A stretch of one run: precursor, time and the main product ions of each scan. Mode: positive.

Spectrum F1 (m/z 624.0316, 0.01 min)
475.992:32, 477.988:47
540.004:125, 558.018:36
622.028:1000

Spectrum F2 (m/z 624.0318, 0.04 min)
477.988:44, 540.005:110
558.014:44, 622.028:1000

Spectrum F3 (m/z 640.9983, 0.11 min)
258.980:155, 302.826:155
359.172:149, 365.050:177
370.948:182, 373.363:174
393.979:166, 399.366:185
512.057:182, 519.994:196
521.980:177, 537.993:180
599.968:180, 602.018:1000
602.996:249, 603.026:276
638.021:155, 640.991:157

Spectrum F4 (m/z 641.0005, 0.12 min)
200.968:167, 250.912:157
356.879:153, 426.807:189
467.393:148, 482.840:162
498.000:148, 518.003:196
524.074:155, 526.898:155
545.995:148, 565.933:148
582.032:288, 583.026:169
602.024:1000, 603.031:235
603.982:162, 637.987:223

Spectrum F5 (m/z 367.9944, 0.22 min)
110.070:904, 111.073:112
129.103:200, 130.083:164
156.076:1000, 166.063:132
176.123:117, 197.104:228
203.103:178, 225.096:160
231.125:121, 243.108:167
275.127:166, 293.140:122
337.112:135, 354.141:147
355.944:113, 359.241:121

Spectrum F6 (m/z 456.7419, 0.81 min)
102.055:153, 110.071:1000
129.101:349, 130.085:265
147.114:297, 164.118:200
166.060:539, 209.139:322
215.139:209, 217.082:246
220.108:379, 223.157:360
237.134:659, 251.149:329
258.144:254, 276.154:198
347.190:169, 407.207:275

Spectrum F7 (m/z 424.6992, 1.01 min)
103.053:103, 120.080:1000
121.083:96, 129.102:103
136.075:144, 140.081:95
158.091:82, 173.056:73
175.118:212, 191.048:76
191.118:221, 244.094:151
255.143:284, 256.147:57
272.170:66, 288.082:130
343.208:172, 344.213:56

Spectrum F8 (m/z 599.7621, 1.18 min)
136.075:1000, 137.077:99
169.098:137, 173.056:108
175.070:195, 200.104:91
203.066:88, 217.119:106
234.145:135, 235.145:119
272.125:108, 302.097:197
345.177:84, 348.119:237
366.130:85, 373.132:112
373.207:112, 433.236:83

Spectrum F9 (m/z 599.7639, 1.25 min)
110.071:120, 129.102:175
136.075:1000, 137.077:129
169.096:261, 173.058:106
175.071:145, 185.091:122
200.102:112, 201.120:152
205.119:106, 217.119:215
268.164:152, 302.096:123
345.175:177, 348.120:220
373.157:154, 373.208:198

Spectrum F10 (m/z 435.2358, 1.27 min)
102.056:192, 110.071:388
120.080:249, 130.085:189
140.070:507, 147.112:228
169.097:361, 173.128:272
183.147:388, 185.091:333
187.107:656, 187.142:278
199.113:193, 203.102:1000
231.098:598, 244.165:684
325.185:383, 358.212:201

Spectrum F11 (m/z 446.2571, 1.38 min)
110.068:499, 129.101:1000
130.050:495, 147.076:968
157.099:495, 159.075:802
159.091:521, 173.129:802
185.092:484, 197.127:641
200.140:505, 201.125:565
213.089:467, 215.139:684
240.132:869, 246.142:521
256.111:495, 258.142:469

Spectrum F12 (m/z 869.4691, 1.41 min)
183.148:40, 244.165:132
282.183:46, 297.190:56
302.134:109, 325.190:190
326.184:43, 341.180:47
358.210:136, 396.223:54
399.184:78, 512.270:54
551.314:64, 568.346:113
569.342:55, 626.308:88
639.379:62, 869.467:1000

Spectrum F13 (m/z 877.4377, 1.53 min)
215.141:62, 227.104:80
239.114:48, 267.111:87
334.189:61, 352.193:103
356.144:146, 357.143:47
424.148:70, 465.208:92
493.201:161, 494.206:55
635.308:120, 663.306:343
664.307:108, 707.336:98
708.337:57, 877.437:1000

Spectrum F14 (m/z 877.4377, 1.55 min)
215.138:151, 263.146:58
267.111:82, 352.194:209
353.209:59, 356.145:77
465.204:115, 481.234:68
493.203:136, 494.200:58
526.250:70, 635.315:153
636.311:92, 663.307:354
664.311:129, 707.334:171
708.340:79, 877.435:1000

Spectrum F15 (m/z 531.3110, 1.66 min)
130.048:287, 136.075:384
147.076:683, 173.128:439
183.112:621, 184.059:221
185.092:177, 187.107:369
187.143:196, 201.086:430
201.123:593, 217.116:206
218.113:1000, 265.119:180
296.196:571, 314.204:191
316.114:383, 385.243:188

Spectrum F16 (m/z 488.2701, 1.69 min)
110.069:161, 129.103:202
143.116:375, 155.081:199
157.097:206, 169.097:158
171.112:1000, 187.106:239
201.087:647, 201.122:185
202.087:207, 214.158:195
219.098:228, 229.118:521
229.154:199, 242.147:182
243.133:168, 300.153:239

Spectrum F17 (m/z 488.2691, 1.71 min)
129.102:286, 143.117:576
159.113:197, 171.113:954
173.089:159, 185.091:190
187.107:177, 201.086:1000
201.123:462, 202.088:155
203.100:162, 215.137:192
219.097:349, 228.133:149
229.117:633, 240.130:157
242.149:183, 270.181:197

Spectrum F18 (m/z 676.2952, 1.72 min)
147.075:587, 201.107:540
229.102:866, 241.083:199
246.143:968, 300.118:1000
328.171:588, 344.130:259
355.161:502, 377.189:253
403.167:203, 431.157:634
474.234:659, 475.236:247
512.210:233, 530.226:544
674.385:383, 676.293:229

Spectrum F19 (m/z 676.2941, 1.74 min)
147.076:415, 153.102:245
201.107:578, 203.067:270
213.086:269, 229.101:729
241.083:284, 246.144:929
300.118:942, 328.165:445
355.160:524, 403.157:357
431.158:501, 474.237:1000
475.239:259, 530.226:672
531.233:247, 676.298:235

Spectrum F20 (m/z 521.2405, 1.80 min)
104.052:519, 110.071:261
129.101:356, 143.116:1000
171.114:442, 172.114:323
185.163:247, 193.082:238
195.073:228, 201.123:302
202.081:388, 203.067:636
215.137:312, 220.091:526
240.101:285, 246.090:283
334.109:365, 351.127:293

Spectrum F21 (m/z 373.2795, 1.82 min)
110.071:436, 120.079:430
129.102:1000, 130.086:247
136.076:646, 137.077:174
141.100:182, 143.117:312
147.113:221, 157.133:192
159.114:190, 171.112:215
175.121:176, 185.127:303
189.122:220, 195.111:249
197.165:326, 201.122:224

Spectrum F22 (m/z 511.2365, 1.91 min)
120.080:713, 136.075:1000
155.075:383, 165.053:495
166.086:514, 171.077:599
181.055:371, 182.083:812
187.142:533, 188.102:613
189.089:796, 199.072:559
215.139:512, 216.100:594
217.080:791, 267.106:453
277.117:662, 297.108:904

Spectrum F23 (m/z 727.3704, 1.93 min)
186.124:388, 187.128:131
214.118:1000, 227.102:152
271.141:288, 283.102:133
300.129:303, 313.186:460
382.176:142, 399.195:238
415.192:179, 484.251:167
501.277:201, 513.237:142
595.283:219, 612.309:396
613.306:170, 727.372:232

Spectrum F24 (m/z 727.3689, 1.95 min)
172.070:172, 186.123:412
197.086:176, 214.118:1000
215.120:178, 227.103:194
271.142:202, 283.107:198
300.130:418, 301.127:185
313.186:430, 382.169:300
399.200:354, 484.249:246
501.277:192, 612.310:514
613.313:195, 727.359:232

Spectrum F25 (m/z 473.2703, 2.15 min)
141.101:295, 148.060:428
166.088:300, 183.110:662
187.106:394, 199.180:517
201.123:339, 203.102:667
211.108:472, 212.091:662
215.139:326, 228.134:560
229.092:413, 229.119:456
229.150:351, 249.107:1000
259.091:331, 343.158:614

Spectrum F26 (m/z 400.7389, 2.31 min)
110.071:252, 112.086:216
128.106:193, 129.100:217
142.122:206, 173.127:424
175.118:236, 183.112:508
187.144:1000, 197.128:202
201.122:385, 203.138:368
215.139:330, 225.170:222
229.119:175, 296.201:224
385.217:328, 400.740:298

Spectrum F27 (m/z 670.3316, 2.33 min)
110.071:344, 155.093:552
186.087:137, 226.154:131
248.113:124, 249.098:275
266.124:712, 267.129:120
285.155:226, 305.132:196
323.146:278, 359.179:101
394.217:322, 422.213:482
423.212:127, 553.255:218
622.025:126, 670.332:1000

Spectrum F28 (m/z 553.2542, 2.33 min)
129.065:571, 129.103:526
136.074:815, 165.053:529
166.084:516, 173.125:471
182.081:554, 187.105:721
197.130:449, 201.128:459
215.138:1000, 216.096:439
226.156:461, 227.106:823
293.115:583, 311.176:554
324.162:429, 445.708:574

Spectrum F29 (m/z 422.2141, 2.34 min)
102.051:387, 110.070:946
120.082:615, 129.103:1000
130.048:408, 131.083:769
136.075:681, 143.118:410
155.082:382, 157.095:539
159.079:518, 167.081:422
173.127:755, 175.119:855
187.104:389, 201.124:573
215.138:448, 227.107:403

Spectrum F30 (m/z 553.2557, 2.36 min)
110.071:423, 130.087:412
136.076:650, 171.075:517
173.131:563, 181.061:453
182.081:1000, 199.109:506
215.139:604, 216.097:472
225.096:426, 243.133:721
244.166:753, 293.114:766
301.183:414, 356.147:464
445.717:727, 446.216:543

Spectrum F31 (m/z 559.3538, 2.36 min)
129.101:83, 155.082:80
157.109:99, 169.107:126
197.101:111, 199.183:75
214.121:88, 282.192:124
285.150:78, 299.219:81
310.185:96, 370.245:79
412.301:125, 440.298:107
458.306:164, 497.357:103
542.326:146, 559.355:1000

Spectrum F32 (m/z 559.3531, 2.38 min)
129.100:99, 155.082:72
169.107:80, 171.113:118
173.092:75, 197.103:133
214.117:103, 257.159:74
282.192:105, 285.154:96
299.169:107, 310.186:103
370.247:76, 412.304:114
441.280:86, 458.306:131
542.330:162, 559.354:1000

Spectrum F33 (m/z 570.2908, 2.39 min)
110.070:645, 112.087:240
129.101:248, 147.075:186
156.078:1000, 184.116:176
187.108:335, 199.181:226
209.102:296, 215.138:368
216.100:271, 226.119:192
227.110:554, 229.155:197
241.085:205, 324.184:215
356.192:191, 570.291:727

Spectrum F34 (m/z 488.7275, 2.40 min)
120.081:1000, 121.084:93
129.066:50, 158.092:58
173.055:53, 175.118:173
177.102:162, 191.117:58
205.096:64, 255.145:368
256.148:55, 272.172:105
276.134:102, 288.082:100
343.208:308, 344.210:68
359.120:57, 458.233:147

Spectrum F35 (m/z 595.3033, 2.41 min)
120.080:602, 129.102:690
136.073:898, 159.089:497
173.129:635, 183.113:500
185.095:502, 201.122:1000
215.137:716, 216.099:497
217.081:557, 228.135:518
244.162:573, 254.147:586
258.145:706, 275.168:831
592.310:482, 593.313:492

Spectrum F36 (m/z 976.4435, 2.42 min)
129.112:19, 241.080:23
255.145:32, 272.172:42
276.134:23, 327.186:20
343.208:109, 344.209:22
430.185:16, 458.238:69
459.235:38, 462.214:18
532.222:22, 589.257:19
589.291:19, 958.407:21
960.439:18, 976.444:1000

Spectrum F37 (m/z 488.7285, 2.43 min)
103.053:44, 120.081:1000
121.084:90, 129.066:55
158.092:57, 173.055:47
175.118:153, 177.102:170
191.117:64, 205.097:57
255.145:353, 272.171:110
276.134:102, 288.082:106
343.209:272, 344.211:53
359.119:46, 458.236:140

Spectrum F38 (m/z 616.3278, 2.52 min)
129.103:148, 155.083:151
183.148:345, 184.072:130
201.122:157, 205.116:168
211.143:1000, 215.140:163
258.146:143, 263.114:135
281.124:211, 284.125:166
299.134:330, 310.212:206
412.218:296, 415.253:528
511.290:139, 614.381:233

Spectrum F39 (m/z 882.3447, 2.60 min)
199.108:118, 207.110:127
227.102:300, 284.124:109
371.155:191, 407.152:135
458.190:155, 476.198:1000
477.203:237, 543.198:76
591.222:82, 633.245:154
634.254:85, 648.240:97
690.273:144, 777.305:169
778.297:92, 882.344:787

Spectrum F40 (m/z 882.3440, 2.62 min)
199.108:134, 207.112:120
227.102:195, 235.109:182
284.123:135, 371.152:148
407.156:169, 458.190:100
476.198:968, 477.202:173
478.205:106, 633.244:280
634.250:89, 690.275:151
777.306:160, 778.319:105
864.346:88, 882.341:1000

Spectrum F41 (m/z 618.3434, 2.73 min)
159.076:109, 185.164:125
213.087:112, 226.154:105
228.133:206, 230.113:439
231.097:322, 248.123:349
254.150:1000, 255.152:147
272.160:572, 343.233:130
345.176:184, 371.228:258
393.969:102, 477.991:127
540.005:303, 558.014:113

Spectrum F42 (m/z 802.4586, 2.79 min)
186.124:24, 214.119:33
227.110:26, 230.116:22
283.140:26, 301.153:22
302.135:22, 344.181:19
382.208:22, 516.259:15
542.292:18, 588.370:27
674.383:16, 703.399:31
743.395:22, 744.389:17
785.435:21, 802.462:1000

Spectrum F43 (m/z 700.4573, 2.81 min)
129.104:72, 147.075:45
189.126:35, 189.159:35
201.126:35, 217.119:35
227.102:47, 229.097:35
229.153:39, 230.150:54
244.128:40, 244.164:40
258.106:42, 359.265:80
373.169:90, 438.233:45
500.239:35, 700.458:1000

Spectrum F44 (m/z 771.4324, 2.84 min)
101.067:122, 126.090:411
171.113:131, 189.123:329
228.134:166, 245.159:210
260.162:159, 285.154:132
317.182:140, 356.197:137
374.200:229, 398.232:201
430.241:129, 565.305:126
583.319:133, 601.328:245
602.328:123, 771.434:1000

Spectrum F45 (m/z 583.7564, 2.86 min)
102.054:135, 120.079:269
126.053:342, 129.101:151
154.050:157, 171.077:214
171.112:137, 189.087:1000
190.090:213, 215.141:133
217.083:569, 226.076:133
242.150:131, 244.132:149
346.122:195, 346.182:171
445.250:413, 560.274:439

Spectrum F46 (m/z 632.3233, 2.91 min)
129.101:173, 185.128:156
231.169:142, 242.112:128
244.092:219, 260.088:795
285.117:125, 286.102:333
303.130:156, 313.113:193
331.124:512, 356.155:156
357.142:260, 374.167:218
384.151:362, 402.162:1000
403.166:227, 515.245:253

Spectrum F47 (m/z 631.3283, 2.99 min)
101.071:231, 132.101:274
212.105:167, 213.085:269
215.140:612, 230.114:235
240.098:411, 241.081:250
243.133:788, 258.108:480
259.108:168, 371.192:1000
372.186:244, 389.203:330
402.161:171, 500.232:269
501.230:166, 631.327:184

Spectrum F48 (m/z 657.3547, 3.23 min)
101.070:236, 129.101:518
171.114:246, 181.095:259
188.069:261, 199.108:506
201.124:413, 205.096:347
215.139:469, 217.121:274
227.102:235, 229.093:681
244.132:334, 285.157:265
302.150:1000, 314.175:304
342.172:477, 357.211:452

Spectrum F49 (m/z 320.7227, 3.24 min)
110.070:75, 120.080:69
129.102:346, 130.086:320
143.118:536, 147.113:552
171.111:90, 183.148:105
185.165:190, 199.181:345
200.184:78, 209.129:107
226.154:233, 227.137:69
227.174:148, 244.165:1000
245.112:99, 245.168:140

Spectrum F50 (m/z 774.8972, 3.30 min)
169.096:351, 197.129:180
213.087:263, 240.133:421
241.082:199, 259.093:205
268.162:183, 286.173:231
304.150:344, 342.130:1000
343.131:188, 357.213:215
360.138:298, 408.222:202
413.166:688, 431.177:214
472.275:341, 640.365:281

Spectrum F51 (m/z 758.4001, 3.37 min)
129.102:510, 185.127:137
215.140:347, 243.134:1000
244.136:127, 295.129:110
314.148:284, 356.216:467
371.191:110, 386.168:149
403.193:115, 427.244:171
516.274:174, 581.292:174
598.314:146, 652.327:144
669.352:225, 758.397:583

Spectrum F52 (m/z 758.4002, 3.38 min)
129.102:485, 185.128:141
215.138:366, 243.133:1000
244.109:137, 244.135:123
295.128:136, 314.145:247
332.156:128, 356.217:371
403.194:142, 427.242:185
516.274:143, 581.292:147
598.316:137, 652.325:229
669.358:214, 758.403:506

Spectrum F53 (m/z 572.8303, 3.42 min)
102.054:391, 120.080:468
129.102:685, 136.075:397
173.092:527, 197.129:716
199.181:465, 200.139:403
201.123:531, 214.156:391
215.138:480, 227.104:500
228.133:579, 229.155:1000
242.149:588, 244.128:668
299.168:418, 313.187:572

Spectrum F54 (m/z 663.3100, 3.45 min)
129.104:216, 136.074:202
145.061:258, 155.081:196
175.118:447, 187.108:435
202.082:329, 231.061:182
257.124:197, 258.110:150
285.118:217, 344.145:275
358.135:222, 368.157:264
386.167:173, 531.285:142
628.339:1000, 629.341:386

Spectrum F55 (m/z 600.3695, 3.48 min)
129.101:231, 169.097:268
171.113:464, 173.128:251
183.113:280, 187.107:1000
201.123:477, 215.138:484
242.148:577, 283.140:543
288.154:241, 297.154:295
299.171:370, 301.149:377
386.239:255, 396.223:288
412.254:236, 414.233:233

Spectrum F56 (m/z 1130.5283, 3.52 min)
315.130:90, 400.181:123
428.213:148, 430.157:131
503.246:136, 512.197:124
529.222:330, 602.315:118
628.292:357, 629.297:110
843.354:106, 871.378:262
872.377:133, 942.414:310
943.417:151, 1055.500:240
1056.499:150, 1130.529:1000

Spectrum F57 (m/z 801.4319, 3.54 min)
173.091:265, 203.103:566
215.139:398, 243.134:337
274.140:236, 286.174:457
314.170:239, 326.171:438
344.182:337, 379.197:283
397.208:644, 415.218:848
486.256:500, 510.290:296
528.302:631, 581.327:343
599.339:1000, 600.337:371

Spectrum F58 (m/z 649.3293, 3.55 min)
120.080:499, 129.101:749
136.076:577, 147.075:339
157.096:384, 172.071:473
187.107:283, 215.139:615
217.082:299, 229.155:279
244.094:337, 265.118:936
293.113:1000, 410.207:312
422.157:809, 427.231:282
475.232:291, 649.329:790

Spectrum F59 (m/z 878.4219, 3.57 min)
129.101:116, 136.074:283
213.088:241, 278.112:166
296.123:97, 314.135:168
334.172:109, 335.133:97
403.199:130, 413.199:213
431.213:1000, 432.217:212
448.218:322, 449.215:144
545.251:132, 660.294:107
876.477:259, 878.422:919

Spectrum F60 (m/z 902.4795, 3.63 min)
286.175:233, 304.149:840
314.168:241, 326.173:215
344.184:201, 357.212:248
375.188:521, 397.208:531
415.217:754, 468.244:333
486.255:522, 510.292:275
528.301:510, 571.343:240
581.324:227, 599.337:1000
600.339:459, 902.476:408

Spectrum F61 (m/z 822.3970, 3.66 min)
155.082:145, 171.074:80
215.140:70, 253.117:97
302.151:140, 329.181:65
344.122:76, 363.165:70
398.202:182, 407.192:1000
408.195:249, 409.197:63
416.214:95, 494.225:203
495.230:73, 558.253:71
717.353:78, 822.401:356

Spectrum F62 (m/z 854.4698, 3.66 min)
200.103:203, 228.133:172
314.146:159, 356.193:167
425.177:244, 427.228:196
442.203:271, 510.268:201
538.261:429, 555.288:902
556.291:259, 623.346:167
640.374:224, 651.345:469
652.349:208, 668.370:1000
669.371:375, 854.466:311

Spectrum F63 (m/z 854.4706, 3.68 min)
187.107:127, 200.103:177
228.137:149, 341.215:159
425.176:189, 442.205:133
510.270:165, 527.293:141
538.260:425, 555.286:542
623.351:169, 640.377:201
641.360:125, 651.346:387
668.371:1000, 669.373:331
851.490:129, 854.465:289

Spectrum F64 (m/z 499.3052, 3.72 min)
120.080:124, 129.102:376
169.133:1000, 170.136:117
171.114:134, 173.129:156
175.107:172, 183.149:130
197.128:522, 197.164:145
214.189:123, 228.133:153
254.150:147, 272.160:760
368.194:117, 441.316:142
467.262:116, 469.313:107

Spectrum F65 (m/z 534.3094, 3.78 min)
120.080:687, 129.102:492
136.075:770, 159.090:581
159.113:517, 171.113:511
173.127:583, 187.107:583
201.123:643, 211.155:626
212.103:791, 243.134:605
243.168:620, 255.144:700
272.170:500, 454.276:1000
455.278:465, 468.289:593

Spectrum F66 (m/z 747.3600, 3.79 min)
129.066:319, 129.103:397
147.114:324, 201.086:315
212.103:333, 213.087:316
227.105:345, 229.118:358
240.096:650, 243.130:333
244.129:333, 247.114:334
258.107:413, 282.182:360
329.147:326, 456.205:356
745.409:484, 747.359:1000

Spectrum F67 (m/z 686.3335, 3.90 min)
120.079:410, 129.102:988
169.096:417, 183.149:811
187.103:382, 201.123:517
211.144:683, 213.088:684
215.138:646, 229.154:609
232.129:429, 282.181:422
326.169:366, 395.264:491
459.206:715, 466.304:374
629.796:374, 686.333:1000

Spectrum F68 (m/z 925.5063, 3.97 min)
212.102:145, 260.160:94
297.156:50, 325.152:106
325.185:209, 327.200:57
342.176:109, 438.239:73
454.227:95, 455.257:123
471.256:1000, 472.258:259
584.339:102, 762.411:60
779.436:82, 907.497:69
908.497:68, 925.507:657

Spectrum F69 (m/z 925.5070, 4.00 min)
212.103:143, 260.161:109
297.190:62, 324.165:62
325.152:78, 325.187:164
342.178:103, 427.261:68
438.234:90, 454.231:87
455.260:111, 471.255:1000
472.259:259, 473.260:58
584.340:175, 649.329:57
779.441:95, 925.507:546

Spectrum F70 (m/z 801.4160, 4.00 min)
169.133:628, 210.087:363
212.102:345, 228.098:1000
246.109:367, 272.172:358
299.134:657, 317.143:470
373.216:352, 471.257:567
472.257:430, 643.347:906
643.850:768, 657.348:687
657.852:618, 658.351:328
684.401:362, 801.418:560

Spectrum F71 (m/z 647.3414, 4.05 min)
104.053:87, 159.112:83
171.149:224, 187.108:77
199.144:230, 201.123:237
215.103:111, 215.138:94
217.134:87, 221.095:175
229.117:164, 229.157:94
314.171:1000, 315.173:156
328.186:78, 369.177:94
399.258:148, 427.253:226

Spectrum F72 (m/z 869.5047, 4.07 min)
228.134:172, 272.160:677
313.223:169, 368.193:251
371.229:227, 467.261:485
468.262:171, 481.276:364
485.270:345, 499.284:156
552.348:203, 570.359:496
571.361:160, 580.344:1000
581.346:285, 598.354:965
599.358:336, 869.506:710

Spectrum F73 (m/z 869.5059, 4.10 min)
197.128:165, 217.119:179
228.133:200, 272.159:676
285.156:185, 368.192:367
371.229:254, 467.260:507
481.274:299, 482.280:169
485.272:361, 552.353:202
570.360:442, 580.344:1000
581.345:324, 598.354:838
599.357:324, 869.508:782

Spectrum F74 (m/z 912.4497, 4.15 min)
175.120:261, 186.086:372
201.122:221, 263.140:171
269.125:792, 287.135:1000
361.184:350, 368.193:583
386.201:605, 454.234:168
481.278:180, 499.285:252
628.338:833, 629.341:323
680.353:176, 791.400:299
792.404:173, 793.436:193

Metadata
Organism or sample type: Mus musculus
MS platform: maXis
Preparation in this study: Aqueous and organic extraction fractions; LC-MS on a Bruker maXis QTOF.
Run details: extract: aqueous
Project: Mouse dataset
Accession: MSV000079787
